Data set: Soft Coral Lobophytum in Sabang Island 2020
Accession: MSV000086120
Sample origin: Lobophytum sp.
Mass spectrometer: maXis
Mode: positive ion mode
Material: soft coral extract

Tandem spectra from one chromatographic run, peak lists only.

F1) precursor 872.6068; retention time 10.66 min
- MAJOR, > 20 %: 872.607
- MINOR, ≤ 20 %: 104.076 / 132.074 / 533.253 / 591.258 / 592.263 / 593.273 / 594.284 / 869.564 / 870.566

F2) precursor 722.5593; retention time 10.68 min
- MAJOR, > 20 %: 104.075 / 722.559
- MINOR, ≤ 20 %: 109.073 / 132.075 / 142.060 / 465.351 / 466.312 / 685.440 / 719.564 / 720.576

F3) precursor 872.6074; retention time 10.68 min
- MAJOR, > 20 %: 869.564 / 872.609
- MINOR, ≤ 20 %: 104.077 / 132.075 / 591.261 / 592.264 / 593.273 / 594.273 / 869.648 / 870.566

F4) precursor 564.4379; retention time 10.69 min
- MAJOR, > 20 %: 196.075 / 564.435
- MINOR, ≤ 20 %: 197.079 / 267.256 / 282.266 / 310.297 / 561.390 / 561.455 / 562.427 / 562.469

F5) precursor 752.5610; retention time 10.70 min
- MAJOR, > 20 %: 361.265 / 362.269 / 392.285
- MINOR, ≤ 20 %: 119.057 / 135.090 / 203.160 / 269.214 / 294.305 / 307.287 / 749.574

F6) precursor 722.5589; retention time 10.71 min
- MAJOR, > 20 %: 104.077 / 722.558
- MINOR, ≤ 20 %: 132.076 / 142.059 / 184.052 / 317.160 / 685.436 / 686.430 / 719.560 / 720.577

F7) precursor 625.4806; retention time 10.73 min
- MAJOR, > 20 %: 622.029 / 625.480
- MINOR, ≤ 20 %: 84.994 / 99.012 / 311.210 / 565.457 / 566.462 / 623.030 / 623.469 / 623.527

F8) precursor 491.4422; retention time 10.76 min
- MAJOR, > 20 %: 85.067 / 113.066 / 165.104 / 217.177 / 235.189 / 253.201 / 254.205
- MINOR, ≤ 20 %: 95.052 / 107.055 / 147.091

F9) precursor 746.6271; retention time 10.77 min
- MAJOR, > 20 %: 182.058 / 184.052 / 428.367 / 746.629
- MINOR, ≤ 20 %: 84.994 / 104.076 / 429.370 / 685.465 / 743.583 / 744.572

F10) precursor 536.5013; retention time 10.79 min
- MAJOR, > 20 %: 253.200 / 256.249 / 262.240 / 264.258 / 282.263 / 293.123 / 299.297 / 533.458 / 534.376 / 534.462

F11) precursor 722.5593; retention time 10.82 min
- MAJOR, > 20 %: 104.076 / 722.560
- MINOR, ≤ 20 %: 105.080 / 132.075 / 142.062 / 178.085 / 495.262 / 565.560 / 719.568 / 720.564

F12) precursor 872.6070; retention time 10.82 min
- MAJOR, > 20 %: 104.076 / 591.259 / 869.562 / 870.567 / 872.607
- MINOR, ≤ 20 %: 132.075 / 533.253 / 592.264 / 593.273 / 594.280

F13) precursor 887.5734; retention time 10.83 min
- MAJOR, > 20 %: 591.260 / 592.263 / 609.270 / 887.572
- MINOR, ≤ 20 %: 531.237 / 593.266 / 608.262 / 610.274 / 869.562 / 870.564

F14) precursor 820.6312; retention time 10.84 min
- MAJOR, > 20 %: 820.630
- MINOR, ≤ 20 %: 184.052 / 349.154 / 457.362 / 635.537 / 753.553 / 759.535 / 760.524 / 817.610 / 818.623

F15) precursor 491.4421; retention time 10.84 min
- MAJOR, > 20 %: 165.104 / 235.189
- MINOR, ≤ 20 %: 81.035 / 95.053 / 113.066 / 151.088 / 179.121 / 217.176 / 236.192 / 253.202

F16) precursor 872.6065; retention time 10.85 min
- MAJOR, > 20 %: 591.260 / 592.266 / 593.274 / 869.561 / 870.566 / 872.602
- MINOR, ≤ 20 %: 104.076 / 132.075 / 533.253 / 594.277

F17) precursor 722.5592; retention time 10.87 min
- MAJOR, > 20 %: 722.560
- MINOR, ≤ 20 %: 104.076 / 132.074 / 317.161 / 381.232 / 425.260 / 441.258 / 442.256 / 685.440 / 719.571

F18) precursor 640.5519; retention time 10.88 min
- MAJOR, > 20 %: 297.193 / 638.533 / 640.550
- MINOR, ≤ 20 %: 84.994 / 95.053 / 109.071 / 144.079 / 177.143 / 195.155 / 295.180

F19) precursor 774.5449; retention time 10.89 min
- MAJOR, > 20 %: 120.937 / 163.984 / 463.217 / 633.520 / 731.501 / 732.507 / 772.573 / 774.546
- MINOR, ≤ 20 %: 104.076 / 634.529

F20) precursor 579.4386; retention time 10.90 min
- MAJOR, > 20 %: 196.074 / 579.440
- MINOR, ≤ 20 %: 197.077 / 210.092 / 282.264 / 325.203 / 327.219 / 577.306 / 577.372 / 577.425

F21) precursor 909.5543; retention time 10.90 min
- MAJOR, > 20 %: 537.223 / 555.234 / 631.253 / 632.253 / 909.556
- MINOR, ≤ 20 %: 538.227 / 581.214 / 587.263 / 613.243 / 633.259

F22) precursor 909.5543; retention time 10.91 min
- MAJOR, > 20 %: 537.225 / 555.235 / 631.253 / 632.258 / 909.555
- MINOR, ≤ 20 %: 556.241 / 581.216 / 587.261 / 613.242 / 633.258

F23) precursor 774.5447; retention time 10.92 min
- MAJOR, > 20 %: 120.938 / 163.985 / 463.219 / 633.526 / 731.501 / 732.505 / 771.586 / 772.577 / 774.542
- MINOR, ≤ 20 %: 104.076

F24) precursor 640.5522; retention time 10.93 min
- MAJOR, > 20 %: 638.535 / 640.551
- MINOR, ≤ 20 %: 84.995 / 144.074 / 151.124 / 195.155 / 295.179 / 297.193 / 298.200 / 637.537

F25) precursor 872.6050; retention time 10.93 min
- MAJOR, > 20 %: 872.606
- MINOR, ≤ 20 %: 104.076 / 132.076 / 591.259 / 592.263 / 593.278 / 594.280 / 869.563 / 869.635 / 870.567

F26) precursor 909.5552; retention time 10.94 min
- MAJOR, > 20 %: 537.223 / 555.237 / 631.253 / 632.256 / 909.555
- MINOR, ≤ 20 %: 538.229 / 556.241 / 581.216 / 587.264 / 613.242

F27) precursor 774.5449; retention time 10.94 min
- MAJOR, > 20 %: 120.938 / 163.985 / 633.524 / 731.501 / 732.502 / 771.605 / 772.578 / 774.545
- MINOR, ≤ 20 %: 104.075 / 307.288

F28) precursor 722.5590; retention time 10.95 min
- MAJOR, > 20 %: 722.559
- MINOR, ≤ 20 %: 104.076 / 132.074 / 178.087 / 495.264 / 663.458 / 685.439 / 686.439 / 719.565 / 720.559

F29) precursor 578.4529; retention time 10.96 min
- MAJOR, > 20 %: 196.074 / 578.453
- MINOR, ≤ 20 %: 197.079 / 276.216 / 294.232 / 575.392 / 575.429 / 575.463 / 575.512 / 576.390

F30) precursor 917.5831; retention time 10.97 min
- MAJOR, > 20 %: 579.259 / 607.254 / 639.282 / 640.284 / 885.556 / 886.560 / 917.583
- MINOR, ≤ 20 %: 552.271 / 565.243 / 580.263

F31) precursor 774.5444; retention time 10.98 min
- MAJOR, > 20 %: 104.076 / 163.985 / 633.521 / 731.502 / 732.503 / 772.576 / 774.545
- MINOR, ≤ 20 %: 120.939 / 307.290 / 771.629

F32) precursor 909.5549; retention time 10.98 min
- MAJOR, > 20 %: 537.225 / 555.233 / 631.252 / 632.255 / 909.555
- MINOR, ≤ 20 %: 538.229 / 556.242 / 581.214 / 587.261 / 613.240

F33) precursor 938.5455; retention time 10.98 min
- MAJOR, > 20 %: 601.228 / 602.230 / 603.230
- MINOR, ≤ 20 %: 555.187 / 628.216 / 629.225 / 660.244 / 661.248 / 879.531 / 938.540

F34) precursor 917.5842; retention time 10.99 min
- MAJOR, > 20 %: 579.260 / 580.264 / 607.255 / 639.282 / 640.285 / 885.557 / 886.560 / 917.584
- MINOR, ≤ 20 %: 552.273 / 565.243

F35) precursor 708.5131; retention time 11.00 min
- MAJOR, > 20 %: 495.262 / 496.267 / 551.327 / 552.331 / 607.391 / 608.394 / 663.454 / 664.459
- MINOR, ≤ 20 %: 439.197 / 665.465

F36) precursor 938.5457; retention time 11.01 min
- MAJOR, > 20 %: 601.230 / 602.234 / 603.230 / 629.224
- MINOR, ≤ 20 %: 555.189 / 630.227 / 660.242 / 661.250 / 879.532 / 880.537

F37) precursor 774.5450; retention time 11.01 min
- MAJOR, > 20 %: 104.077 / 120.937 / 163.985 / 633.524 / 731.500 / 732.504 / 772.578 / 774.544
- MINOR, ≤ 20 %: 184.052 / 307.290

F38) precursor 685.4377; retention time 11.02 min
- MAJOR, > 20 %: 685.438
- MINOR, ≤ 20 %: 682.597

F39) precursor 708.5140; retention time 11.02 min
- MAJOR, > 20 %: 495.263 / 496.268 / 551.327 / 552.330 / 607.391 / 608.395 / 663.455 / 664.457
- MINOR, ≤ 20 %: 439.197 / 609.398

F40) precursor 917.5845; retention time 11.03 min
- MAJOR, > 20 %: 552.270 / 579.260 / 580.265 / 639.280 / 640.284 / 885.571 / 917.583
- MINOR, ≤ 20 %: 565.242 / 607.258 / 643.271

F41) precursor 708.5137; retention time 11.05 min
- MAJOR, > 20 %: 495.263 / 496.267 / 551.326 / 552.330 / 607.391 / 608.394 / 663.454 / 664.457
- MINOR, ≤ 20 %: 439.197 / 553.331

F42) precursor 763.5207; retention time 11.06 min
- MAJOR, > 20 %: 101.040 / 760.647
- MINOR, ≤ 20 %: 97.044 / 102.041 / 102.097 / 184.051 / 196.074 / 719.588 / 760.529 / 761.644

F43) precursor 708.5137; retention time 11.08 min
- MAJOR, > 20 %: 495.263 / 496.267 / 551.327 / 552.332 / 607.391 / 608.393 / 663.455 / 664.458
- MINOR, ≤ 20 %: 439.198 / 639.500

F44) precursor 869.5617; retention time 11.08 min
- MAJOR, > 20 %: 591.260 / 592.263 / 869.562
- MINOR, ≤ 20 %: 104.076 / 132.074 / 593.264 / 594.276 / 866.694 / 867.643 / 867.684

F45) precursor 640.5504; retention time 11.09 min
- MAJOR, > 20 %: 297.194 / 638.536 / 640.552
- MINOR, ≤ 20 %: 84.994 / 109.071 / 144.078 / 267.252 / 285.266 / 295.178 / 310.298

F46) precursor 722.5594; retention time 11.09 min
- MAJOR, > 20 %: 685.438 / 686.441 / 719.600 / 722.560
- MINOR, ≤ 20 %: 104.076 / 132.076 / 182.056 / 495.263 / 551.325 / 720.596

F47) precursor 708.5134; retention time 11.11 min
- MAJOR, > 20 %: 495.264 / 551.326 / 552.330 / 607.392 / 608.394 / 639.496 / 663.455 / 664.456
- MINOR, ≤ 20 %: 439.197 / 496.266

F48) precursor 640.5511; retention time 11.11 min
- MAJOR, > 20 %: 638.536 / 640.552
- MINOR, ≤ 20 %: 84.994 / 177.142 / 195.155 / 267.255 / 295.176 / 297.195 / 310.302 / 637.525

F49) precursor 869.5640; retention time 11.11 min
- MAJOR, > 20 %: 104.076 / 591.262 / 592.264 / 867.648 / 869.564
- MINOR, ≤ 20 %: 132.076 / 533.255 / 593.273 / 865.668 / 866.607

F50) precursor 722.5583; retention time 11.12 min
- MAJOR, > 20 %: 685.438 / 719.601 / 722.559
- MINOR, ≤ 20 %: 104.076 / 132.075 / 182.058 / 607.393 / 686.444 / 718.600 / 720.602

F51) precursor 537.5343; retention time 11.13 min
- MAJOR, > 20 %: 282.267
- MINOR, ≤ 20 %: 254.232 / 264.252 / 281.281 / 283.270 / 284.274 / 299.292 / 300.298 / 311.287 / 537.534

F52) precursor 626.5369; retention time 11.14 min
- MAJOR, > 20 %: 626.535
- MINOR, ≤ 20 %: 84.994 / 99.013 / 297.193 / 311.210 / 312.213 / 559.520 / 623.028 / 624.034 / 624.521

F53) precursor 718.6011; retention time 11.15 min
- MAJOR, > 20 %: 182.057 / 718.599
- MINOR, ≤ 20 %: 104.076 / 132.076 / 135.090 / 161.109 / 369.343 / 370.347 / 428.368 / 715.580

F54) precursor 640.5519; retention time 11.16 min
- MAJOR, > 20 %: 638.536 / 640.552
- MINOR, ≤ 20 %: 84.995 / 109.071 / 177.143 / 195.155 / 285.264 / 295.180 / 297.195 / 298.201

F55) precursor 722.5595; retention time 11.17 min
- MAJOR, > 20 %: 722.559
- MINOR, ≤ 20 %: 104.076 / 132.075 / 178.086 / 495.265 / 607.390 / 685.436 / 686.444 / 719.601 / 720.597

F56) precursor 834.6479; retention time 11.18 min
- MAJOR, > 20 %: 834.647
- MINOR, ≤ 20 %: 496.324 / 831.643 / 832.616 / 832.687

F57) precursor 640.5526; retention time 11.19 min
- MAJOR, > 20 %: 638.536 / 640.550
- MINOR, ≤ 20 %: 84.994 / 144.075 / 177.142 / 195.155 / 285.264 / 295.178 / 297.194 / 298.198

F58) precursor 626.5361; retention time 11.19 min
- MAJOR, > 20 %: 626.537
- MINOR, ≤ 20 %: 84.994 / 99.013 / 144.076 / 209.174 / 297.192 / 311.210 / 312.215 / 623.036 / 624.523

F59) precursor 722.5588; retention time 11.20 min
- MAJOR, > 20 %: 722.559
- MINOR, ≤ 20 %: 104.076 / 105.081 / 132.075 / 178.086 / 467.326 / 685.438 / 686.443 / 719.598 / 720.588

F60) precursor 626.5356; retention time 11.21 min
- MAJOR, > 20 %: 626.535
- MINOR, ≤ 20 %: 84.994 / 99.012 / 144.077 / 209.170 / 257.233 / 297.194 / 311.209 / 623.036 / 624.515
